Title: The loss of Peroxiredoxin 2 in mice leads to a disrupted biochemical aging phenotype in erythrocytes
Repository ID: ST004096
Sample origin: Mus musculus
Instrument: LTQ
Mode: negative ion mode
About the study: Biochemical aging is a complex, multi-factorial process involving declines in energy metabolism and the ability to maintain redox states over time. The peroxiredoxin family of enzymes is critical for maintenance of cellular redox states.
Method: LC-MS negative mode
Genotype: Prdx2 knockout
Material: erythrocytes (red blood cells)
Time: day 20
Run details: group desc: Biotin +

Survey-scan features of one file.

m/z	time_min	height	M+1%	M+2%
816.2	5.61	8.5e3	-	-
394.5	5.61	8.1e3	-	-
830.2	5.61	6.8e3	-	-
153.2	5.61	6.8e3	-	-
509.5	5.61	6.4e3	-	-
399.4	5.61	5.1e3	-	-
116.2	5.61	4.9e3	-	-
264.3	5.61	4.7e3	-	-
886.1	5.61	1.3e4	-	-
519.5	5.61	1.2e4	-	-
912.4	5.61	7.9e3	-	-
545.3	5.61	4.7e3	-	-
140.4	5.61	4.4e3	-	-
155.1	5.62	1.2e4	-	-
462.6	5.62	1.1e4	-	-
477.5	5.62	1.1e4	-	-
146.0	5.62	1.1e4	-	-
907.7	5.62	9.1e3	-	-
878.3	5.62	8.9e3	-	-
130.2	5.62	8.6e3	-	-
408.3	5.62	8.5e3	-	-
513.7	5.62	7.3e3	-	-
442.0	5.62	6.7e3	-	-
181.2	5.62	6.6e3	-	-
614.5	5.62	5.4e3	-	-
687.3	5.62	4.9e3	-	-
697.4	5.62	4.8e3	-	-
176.2	5.62	4.5e3	-	-
805.5	5.62	4.0e3	-	-
412.3	5.63	1.3e4	-	-
589.3	5.63	1.2e4	-	-
815.2	5.63	1.2e4	-	-
904.3	5.63	1.1e4	-	-
599.5	5.63	1.1e4	-	-
819.2	5.63	1.0e4	-	-
192.3	5.63	8.9e3	-	-
440.5	5.63	8.9e3	-	-
526.3	5.63	8.2e3	-	-
367.4	5.63	8.0e3	-	-
573.3	5.63	7.8e3	-	-
